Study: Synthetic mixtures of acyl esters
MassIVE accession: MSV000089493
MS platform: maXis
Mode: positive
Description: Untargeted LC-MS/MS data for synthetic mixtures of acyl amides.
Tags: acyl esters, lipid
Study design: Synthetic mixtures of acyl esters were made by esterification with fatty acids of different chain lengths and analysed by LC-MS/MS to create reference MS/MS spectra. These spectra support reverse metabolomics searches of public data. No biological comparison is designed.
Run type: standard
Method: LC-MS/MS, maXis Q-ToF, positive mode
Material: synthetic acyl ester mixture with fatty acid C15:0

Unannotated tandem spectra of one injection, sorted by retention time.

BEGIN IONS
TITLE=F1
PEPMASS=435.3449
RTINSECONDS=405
145.1008 2
179.0679 2
208.0792 2
212.2356 8
213.2381 2
251.0899 2
280.2591 2
435.3437 100
END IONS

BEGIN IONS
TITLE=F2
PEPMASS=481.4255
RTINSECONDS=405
149.1317 8
184.1683 3
191.1798 8
209.1901 9
219.2095 4
226.2169 12
237.2211 4
240.2324 100
241.2360 17
254.2488 6
258.2420 19
268.2635 7
445.4051 5
END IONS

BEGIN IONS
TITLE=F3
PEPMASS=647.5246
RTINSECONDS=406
147.1184 7
159.1184 7
213.1664 8
227.1423 10
227.1814 8
259.1711 7
261.1868 8
307.1873 12
319.2048 8
337.2512 19
338.2585 9
355.2620 8
363.1707 7
369.2791 100
370.2824 35
537.2784 11
593.3382 7
645.4651 7
END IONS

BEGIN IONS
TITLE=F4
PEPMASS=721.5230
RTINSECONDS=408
149.1290 1
211.1669 1
223.2024 1
225.1859 1
226.1905 1
237.1105 1
355.2685 1
357.2784 1
369.2835 1
397.3142 1
411.3270 1
435.3412 1
485.3069 1
495.3271 1
679.5278 1
718.5977 1
719.5163 1
721.5222 100
END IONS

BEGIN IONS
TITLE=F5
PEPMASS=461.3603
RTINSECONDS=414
181.0824 5
207.1002 5
218.2115 7
223.0627 4
225.0425 7
255.1216 9
299.0642 6
361.3037 6
458.3109 4
458.3559 15
459.3254 9
459.3664 7
461.3609 100
END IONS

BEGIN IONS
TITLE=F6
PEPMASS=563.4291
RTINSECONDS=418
153.1269 4
163.1504 4
167.0854 7
265.2553 5
307.1893 16
308.1928 7
321.2057 6
335.2267 5
391.2825 6
405.2964 4
449.3623 4
561.4070 100
561.5173 4
563.4278 85
END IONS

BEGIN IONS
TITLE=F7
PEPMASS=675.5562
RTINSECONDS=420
147.1187 4
159.1168 6
213.1641 6
227.1428 6
227.1800 6
245.1536 17
289.2173 4
319.2425 9
337.2535 23
338.2565 7
355.2640 40
356.2660 11
357.2781 16
358.2832 6
397.3108 100
398.3134 31
399.3173 4
415.3201 5
END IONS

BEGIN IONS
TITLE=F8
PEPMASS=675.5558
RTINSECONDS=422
159.1178 7
199.1485 4
211.1470 3
213.1633 7
227.1451 4
227.1793 4
229.1581 4
245.1537 18
319.2426 7
320.2450 4
337.2533 26
338.2585 7
355.2636 38
356.2697 9
397.3101 100
398.3139 32
399.3157 6
415.3245 6
END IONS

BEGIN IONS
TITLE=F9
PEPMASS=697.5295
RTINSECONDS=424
413.2540 2
427.2643 3
441.2838 5
442.2875 1
455.3049 49
456.3081 13
457.3058 2
473.3278 2
694.4877 2
695.5041 3
697.5253 100
END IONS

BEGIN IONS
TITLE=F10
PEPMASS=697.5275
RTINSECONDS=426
157.1229 5
213.1875 2
337.2551 3
355.2612 3
413.2542 7
414.2513 3
427.2682 4
455.3116 62
456.3140 15
457.3169 5
473.3299 4
694.4748 3
695.5032 5
697.5325 100
END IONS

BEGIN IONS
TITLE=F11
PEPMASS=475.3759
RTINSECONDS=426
205.1224 5
263.2650 6
307.1115 5
473.3409 100
473.4145 7
475.3777 23
END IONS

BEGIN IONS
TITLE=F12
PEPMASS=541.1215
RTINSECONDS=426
149.0438 3
167.0559 2
169.0529 1
227.0419 2
268.2640 3
281.0515 2
283.0453 2
296.2945 2
297.2992 2
299.0606 5
300.0615 3
301.0595 7
302.0585 2
313.3193 2
314.3246 2
346.9724 2
417.0365 2
541.1207 100
END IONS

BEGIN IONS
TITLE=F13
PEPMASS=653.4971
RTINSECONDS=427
149.1312 4
181.0837 5
245.1559 4
269.2476 4
319.2444 4
352.3603 14
353.3563 4
355.2642 10
369.2258 14
383.2510 9
386.3494 4
397.2571 4
397.3134 15
411.2690 16
650.4908 9
651.4487 5
651.5155 8
653.4963 100
END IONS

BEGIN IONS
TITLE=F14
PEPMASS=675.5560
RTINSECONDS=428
145.1002 3
147.1170 4
159.1158 5
213.1636 6
227.1436 5
227.1796 5
241.1950 4
245.1535 20
246.1570 5
319.2411 8
337.2524 26
338.2559 6
355.2639 39
356.2668 10
397.3106 100
398.3138 28
399.3169 5
415.3203 7
END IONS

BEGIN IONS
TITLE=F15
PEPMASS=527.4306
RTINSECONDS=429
223.2062 31
225.2200 29
524.4399 17
525.4490 100
END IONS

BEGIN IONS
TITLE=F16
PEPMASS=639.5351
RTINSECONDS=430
183.1179 5
209.1322 7
213.1611 5
245.1522 6
255.2205 5
319.2472 11
337.2527 12
355.2629 40
397.3148 17
411.3274 15
412.3315 5
636.4849 15
637.5015 100
END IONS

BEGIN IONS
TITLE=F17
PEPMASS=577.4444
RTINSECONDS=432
533.4082 6
534.4206 3
575.4624 100
577.4452 28
END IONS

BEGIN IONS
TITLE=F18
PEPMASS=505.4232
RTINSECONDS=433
149.1310 10
170.1522 9
191.1785 13
209.1909 9
240.2311 18
254.2465 14
262.2129 11
265.2539 9
268.2626 53
282.2785 100
283.2825 12
286.2736 55
296.2944 30
300.2928 25
314.3055 30
502.3837 15
503.3606 13
503.3990 21
END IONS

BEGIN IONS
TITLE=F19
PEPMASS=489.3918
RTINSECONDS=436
282.2796 4
487.3607 100
489.3908 49
END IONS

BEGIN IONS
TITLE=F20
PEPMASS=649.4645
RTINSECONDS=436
251.1262 10
293.1731 31
294.1762 6
350.3388 3
352.3575 4
365.1883 5
379.2124 4
379.2813 5
380.2897 3
395.2719 4
407.2376 11
408.2419 6
493.3484 14
494.3489 6
607.4236 5
646.5089 3
647.4302 3
649.4642 100
END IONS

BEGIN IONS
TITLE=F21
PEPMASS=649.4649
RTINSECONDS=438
251.1246 8
265.1381 5
293.1718 24
294.1765 3
352.3575 6
353.3629 4
365.1993 4
379.2866 7
397.3051 3
407.2345 11
408.2414 5
493.3469 16
494.3497 4
521.3836 3
607.4153 5
647.4692 7
647.5261 4
649.4614 100
END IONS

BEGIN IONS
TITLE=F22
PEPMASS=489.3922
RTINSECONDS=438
487.3602 100
489.3901 29
END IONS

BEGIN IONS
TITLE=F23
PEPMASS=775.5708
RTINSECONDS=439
269.1326 1
269.2464 2
772.5983 2
773.6090 2
773.6714 2
775.5684 100
END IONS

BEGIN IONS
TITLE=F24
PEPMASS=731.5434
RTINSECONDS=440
269.2510 1
728.5780 2
729.5783 1
731.5432 100
END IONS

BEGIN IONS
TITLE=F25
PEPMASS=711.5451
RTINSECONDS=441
211.2045 2
269.2491 5
270.2496 2
387.2279 9
411.3236 2
427.2673 5
441.2831 4
455.3131 19
456.3152 7
467.2930 2
469.3280 40
470.3329 9
471.3361 4
473.3180 3
487.3499 2
708.4803 5
709.5239 10
711.5487 100
END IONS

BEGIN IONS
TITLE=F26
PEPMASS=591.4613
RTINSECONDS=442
335.2174 4
349.2372 9
363.2531 6
377.2693 2
379.2889 2
407.3093 5
421.3348 6
435.3439 6
588.4918 2
589.4398 59
591.4585 100
END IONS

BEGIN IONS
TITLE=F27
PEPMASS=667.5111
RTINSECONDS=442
239.0937 6
253.1039 6
269.2499 11
307.1925 13
308.1954 16
383.2391 18
397.2632 8
397.3038 8
411.2670 13
422.2623 10
423.2670 8
425.2880 10
444.3811 6
493.3527 8
494.3498 8
664.4815 78
665.4847 46
667.5127 100
END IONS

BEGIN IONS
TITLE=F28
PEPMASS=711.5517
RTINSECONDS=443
455.3142 48
456.3146 24
469.3257 8
473.3247 3
708.5065 3
709.5287 6
711.5463 100
END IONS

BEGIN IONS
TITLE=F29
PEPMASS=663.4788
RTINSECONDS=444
251.1264 5
269.2470 8
307.1871 31
308.1927 7
379.2809 12
421.2549 17
422.2573 6
493.3505 11
494.3586 5
661.4899 4
663.4786 100
END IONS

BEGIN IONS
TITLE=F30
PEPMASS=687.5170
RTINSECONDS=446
269.2486 4
355.2671 3
477.3068 3
684.5480 8
685.5699 4
687.5174 100
END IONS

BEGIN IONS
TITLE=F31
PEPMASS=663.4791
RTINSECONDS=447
251.1241 4
307.1874 28
308.1915 6
309.1886 2
379.2800 7
380.2862 3
421.2552 23
422.2584 5
425.2902 2
493.3509 14
494.3566 5
495.3596 2
663.4795 100
END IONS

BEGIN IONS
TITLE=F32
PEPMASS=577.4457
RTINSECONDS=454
179.1072 1
233.2240 2
293.1727 2
307.1886 4
321.2025 1
334.2378 1
335.2216 18
336.2226 4
350.3451 2
379.2840 2
407.3104 5
421.3333 3
422.3309 2
535.3916 2
575.4140 36
577.4443 100
END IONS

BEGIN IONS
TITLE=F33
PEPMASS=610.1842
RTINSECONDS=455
147.0651 7
149.0451 17
167.0559 13
221.0843 18
239.0954 42
240.0959 8
266.9991 10
281.0507 12
285.0097 30
286.0099 9
299.0625 40
300.0634 8
355.0705 100
356.0708 32
357.0683 19
400.9843 7
415.0379 12
418.9941 11
END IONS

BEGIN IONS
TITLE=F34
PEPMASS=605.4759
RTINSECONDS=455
149.0437 5
167.0542 5
221.0854 9
239.0958 13
266.9974 5
285.0101 16
299.0625 15
355.0704 25
363.2505 13
391.2835 4
400.9843 6
407.3180 5
415.0362 5
418.9962 6
421.3267 10
435.3431 9
603.4606 30
605.4750 100
END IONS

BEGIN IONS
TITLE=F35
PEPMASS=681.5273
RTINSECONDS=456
209.0753 7
233.1180 4
307.1468 4
397.2542 17
411.2713 14
412.2751 5
435.2690 4
435.3032 6
436.2772 4
439.3024 5
678.4968 34
679.4536 9
679.5251 15
681.5289 100
END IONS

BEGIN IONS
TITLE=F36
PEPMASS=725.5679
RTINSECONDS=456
195.1030 5
401.2420 13
402.2479 3
441.2787 5
455.3118 38
456.3156 16
457.3267 4
469.3307 32
470.3304 13
471.3294 4
483.3232 4
722.4681 5
722.5360 7
723.5361 17
725.5668 100
END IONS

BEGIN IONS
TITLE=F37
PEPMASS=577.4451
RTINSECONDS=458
251.1228 2
293.1731 8
294.1756 1
307.1888 9
308.1887 2
335.2198 7
379.2808 3
407.3166 4
408.3221 3
421.3300 3
449.3567 2
535.3967 9
536.4168 2
575.4130 48
577.4435 100
END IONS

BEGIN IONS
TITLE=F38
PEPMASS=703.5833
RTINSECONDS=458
159.1160 11
199.1464 5
201.1651 5
213.1606 8
245.1534 19
319.2423 9
337.2516 25
338.2544 5
355.2644 29
356.2683 7
357.2776 7
397.3109 100
398.3140 28
399.3252 12
411.3273 14
415.3220 8
701.5336 60
703.5819 31
END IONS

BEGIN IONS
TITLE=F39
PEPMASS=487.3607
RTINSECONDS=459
195.0988 3
487.3615 100
END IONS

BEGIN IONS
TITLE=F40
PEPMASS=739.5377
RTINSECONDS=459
153.1314 16
269.2502 56
313.1975 14
439.2054 19
495.2639 66
495.3299 24
496.2672 49
497.3472 48
498.3463 16
551.3244 86
552.3340 39
607.3898 100
608.3953 22
663.4545 82
664.4634 16
736.5807 26
737.5067 60
737.5438 60
END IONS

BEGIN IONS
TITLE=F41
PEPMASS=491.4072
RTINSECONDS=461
193.0808 4
488.3609 21
489.2848 6
489.3411 11
491.4060 100
END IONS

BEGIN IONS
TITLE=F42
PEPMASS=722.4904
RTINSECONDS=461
383.1407 3
439.2027 12
440.2090 5
495.2663 82
496.2695 27
497.2682 5
551.3284 100
552.3298 36
553.3368 3
607.3913 86
608.3925 38
609.3988 8
663.4531 61
664.4569 29
665.4589 7
685.4330 35
686.4374 8
END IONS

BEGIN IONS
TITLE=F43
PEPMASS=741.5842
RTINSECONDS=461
439.2050 9
455.3001 6
495.2657 86
496.2670 24
497.2706 4
497.3421 33
551.3287 99
552.3336 43
553.3345 6
607.3906 100
608.3945 54
609.3951 12
663.4518 69
664.4551 29
665.4611 11
738.5018 5
739.5697 48
741.5837 86
END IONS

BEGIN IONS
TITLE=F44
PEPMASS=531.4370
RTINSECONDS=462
530.3768 4
530.4554 3
531.3860 100
531.4360 43
END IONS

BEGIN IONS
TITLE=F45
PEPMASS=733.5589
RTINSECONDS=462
731.6113 8
733.5573 100
END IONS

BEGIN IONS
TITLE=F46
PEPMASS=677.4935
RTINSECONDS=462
293.1721 4
307.1886 13
308.1919 6
321.2019 4
393.2994 6
407.2388 6
421.2578 11
435.2689 5
439.2019 6
493.3579 5
495.2672 6
507.3671 5
551.3232 22
607.3913 20
663.4512 11
664.4537 4
677.4920 100
END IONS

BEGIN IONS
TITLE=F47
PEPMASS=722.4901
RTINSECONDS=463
383.1363 3
439.2016 16
440.2040 5
495.2650 88
496.2687 31
497.2742 5
551.3265 100
552.3302 37
553.3326 6
607.3903 89
608.3937 35
609.3961 10
663.4527 56
664.4565 29
665.4560 7
685.4349 22
686.4365 6
END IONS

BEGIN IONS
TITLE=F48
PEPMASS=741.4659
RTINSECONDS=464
439.2028 20
440.2047 5
495.2631 61
496.2745 24
497.2669 5
497.3474 7
551.3259 100
552.3293 41
553.3265 9
607.3907 92
608.3914 32
609.3975 12
663.4543 60
664.4562 31
665.4562 7
739.5704 26
END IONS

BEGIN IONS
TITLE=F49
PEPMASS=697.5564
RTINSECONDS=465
453.3212 6
694.4763 3
695.5448 21
697.5577 100
END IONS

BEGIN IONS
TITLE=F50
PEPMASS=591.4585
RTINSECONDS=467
349.2323 16
350.2318 5
379.2813 6
407.3186 7
589.4281 38
591.4601 100
END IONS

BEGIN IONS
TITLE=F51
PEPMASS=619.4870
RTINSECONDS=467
378.2682 18
391.2870 17
407.3047 12
475.9901 16
540.0010 65
541.0107 13
617.4730 81
619.4857 100
END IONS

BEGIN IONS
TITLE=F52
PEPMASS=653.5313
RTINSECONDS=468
652.5200 4
653.5301 100
END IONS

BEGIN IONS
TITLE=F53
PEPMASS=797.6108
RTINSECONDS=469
797.6088 100
END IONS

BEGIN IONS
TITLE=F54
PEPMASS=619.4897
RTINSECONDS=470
247.2414 11
421.3296 11
477.9871 15
539.9976 26
558.0092 10
617.4800 26
619.4896 100
END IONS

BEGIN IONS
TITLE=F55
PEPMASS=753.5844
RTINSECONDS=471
751.5123 1
753.5841 100
END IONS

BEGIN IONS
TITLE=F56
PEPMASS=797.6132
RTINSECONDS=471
269.2487 1
795.5935 2
795.6688 1
797.6102 100
END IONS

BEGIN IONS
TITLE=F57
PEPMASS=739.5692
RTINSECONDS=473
211.2077 3
455.3034 11
456.3216 3
469.3298 6
470.3323 5
495.2686 3
495.3161 3
497.3448 18
498.3407 8
499.3568 3
737.5052 12
737.5823 4
739.5709 100
END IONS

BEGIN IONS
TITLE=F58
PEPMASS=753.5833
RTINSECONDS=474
753.5833 100
END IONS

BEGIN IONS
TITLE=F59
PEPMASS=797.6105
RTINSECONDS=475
795.5991 2
797.6104 100
END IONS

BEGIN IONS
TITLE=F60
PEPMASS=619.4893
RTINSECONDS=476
377.2749 26
455.9881 33
477.9955 56
540.0064 60
617.5201 100
END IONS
